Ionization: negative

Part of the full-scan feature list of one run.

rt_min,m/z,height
8.49,140.899,2.5e1
8.52,627.332,2.6e1
8.60,158.891,3.3e1
8.76,156.896,4.2e1
8.76,144.896,2.6e1
8.77,117.927,1.8e1
8.86,156.893,4.3e1
8.88,160.892,5.3e1
8.96,146.898,3.6e1
8.98,190.889,1.7e1
9.01,531.206,2.2e1
9.03,156.896,4.3e1
9.03,137.008,2.1e1
9.05,161.892,3.5e1
9.05,635.009,2.7e1
9.05,144.894,2.1e1
9.06,162.893,7.6e1
9.06,100.933,1.9e1
9.08,530.086,7.0e1
9.10,164.895,3.9e1
9.18,293.175,3.0e1
9.18,100.934,1.8e1
9.20,146.902,3.2e1
9.20,100.930,1.8e1
9.28,144.897,2.7e1
9.32,146.898,3.2e1
9.49,140.899,1.8e1
9.54,156.893,4.3e1
9.56,100.931,1.8e1
9.57,368.973,5.0e1
9.59,117.929,1.7e1
9.62,368.979,5.3e1
9.62,161.895,3.7e1
9.73,143.900,2.1e1
9.78,164.893,3.5e1
9.79,143.894,1.9e1
9.86,100.933,1.8e1
9.96,158.893,3.3e1
9.96,190.890,1.7e1
10.07,161.893,3.1e1
10.07,143.897,2.0e1
10.13,144.897,2.2e1
10.13,112.984,1.8e1
10.19,162.892,6.1e1
10.22,146.899,2.6e1
10.27,137.010,2.2e1
10.41,164.897,3.3e1
10.41,117.925,1.9e1
10.53,156.896,2.7e1
10.56,159.893,3.9e1
10.58,143.898,1.8e1
10.64,117.928,2.2e1
10.66,144.898,2.1e1
10.66,418.972,1.9e1
10.68,156.893,3.4e1
10.71,161.892,2.6e1
10.92,164.895,2.3e1
10.98,117.930,1.8e1
11.07,137.009,1.8e1
11.09,161.895,2.4e1
11.14,160.893,3.4e1
11.17,164.895,2.2e1
11.22,156.895,3.0e1
11.31,112.986,1.7e1
11.36,160.890,3.1e1
11.39,144.900,1.7e1
11.41,159.892,3.5e1
11.41,161.891,2.4e1
11.43,100.933,2.7e1
11.51,117.929,2.1e1
11.53,265.153,1.9e1
11.55,164.895,2.0e1
11.63,146.900,2.2e1
11.65,158.891,1.7e1
11.73,485.288,1.8e1
11.77,265.147,5.7e1
11.77,159.895,2.7e1
11.85,156.897,2.2e1
11.90,161.895,1.9e1
11.94,485.281,1.9e1
11.97,160.892,2.8e1
12.02,144.898,2.0e1
12.09,156.893,1.9e1
12.12,137.008,1.8e1
12.16,144.924,2.0e1
12.19,146.899,1.9e1
12.28,158.891,2.0e1
12.36,164.894,2.1e1
12.46,117.926,1.7e1
12.52,160.896,2.3e1
12.62,161.893,1.9e1
12.63,485.285,9.7e1
12.63,162.893,3.9e1
12.67,100.931,3.2e1
12.77,112.984,2.0e1
12.82,161.890,1.7e1
12.87,156.893,1.9e1
12.97,160.890,2.5e1
12.97,159.896,1.9e1
13.04,174.864,2.0e1
13.04,144.924,1.8e1
13.09,340.859,1.7e1
13.13,164.893,1.9e1
13.18,161.892,1.7e1
13.30,159.896,2.0e1
13.45,309.178,3.3e1
13.45,117.927,2.0e1
13.47,159.891,1.7e1
13.64,117.925,2.2e1
13.69,144.924,2.3e1
13.72,162.892,2.8e1
13.77,485.278,1.8e1
13.84,162.894,2.0e1
13.93,162.889,2.1e1
14.11,160.891,1.9e1
14.20,162.891,2.1e1
14.33,144.925,2.0e1
14.39,653.255,1.9e1
14.49,117.926,2.5e1
14.52,656.426,2.0e1
14.56,713.185,2.8e1
14.74,713.174,2.6e1
14.81,144.923,1.8e1
14.88,353.202,2.2e1
14.90,485.281,2.0e1
14.95,926.225,2.5e1
14.96,144.926,2.1e1
15.08,713.173,4.3e1
15.10,156.892,2.0e1
15.15,159.893,2.5e1
15.17,134.895,1.9e1
15.20,485.283,2.7e1
15.25,353.204,1.7e1
15.29,457.315,4.1e1
15.30,325.179,2.1e1
15.32,116.926,2.4e2
15.36,162.894,3.0e1
15.36,118.928,2.0e1
15.36,159.896,1.9e1
15.36,715.173,1.8e1
15.39,1001.257,2.3e1
15.42,160.896,2.7e1
15.44,714.180,4.1e1
15.46,162.890,2.4e1
15.46,113.928,1.8e1
15.47,161.894,1.8e1
15.49,325.184,2.5e1
15.51,713.181,6.4e1
15.51,114.935,2.2e1
15.53,182.988,2.1e1
15.54,1002.276,2.1e1
15.54,159.893,1.7e1
15.58,926.234,6.3e1
15.66,715.184,2.4e1
15.68,925.231,1.1e2
15.70,313.239,1.7e1
15.71,927.230,3.6e1
15.71,637.150,1.9e1
15.73,1001.272,2.2e1
15.75,355.159,4.5e1
15.75,160.895,1.7e1
15.83,714.186,3.8e1
15.83,325.179,2.5e1
15.85,425.363,2.1e1
15.92,713.170,4.3e1
15.95,713.179,5.1e1
16.02,789.215,1.7e1
16.05,114.936,1.8e1
16.09,485.278,3.0e1
16.12,325.187,2.0e1
16.12,134.897,1.8e1
16.17,134.893,1.8e1
16.19,713.173,3.4e1
16.19,132.924,1.9e1
16.26,425.363,1.7e1
16.27,117.925,6.0e1
16.31,485.283,2.4e1
16.32,134.896,1.8e1
16.34,925.234,4.7e1
16.39,200.858,9.1e1
16.41,115.918,4.3e2
16.43,116.189,2.9e1
16.44,101.933,3.4e1
16.44,926.231,2.3e1
16.44,713.172,2.1e1
16.48,144.926,1.8e1
16.61,201.859,2.7e1
16.63,132.924,1.9e1
16.65,199.852,3.1e1
16.66,293.182,1.8e1
16.70,925.221,1.8e1
16.80,100.933,1.8e2
16.92,199.846,2.1e1
16.97,113.927,4.8e1
16.97,101.933,3.3e1
17.02,199.852,2.6e1
17.06,485.276,1.7e1
17.14,144.923,1.8e1
17.38,925.213,2.4e1
17.40,925.236,2.7e1
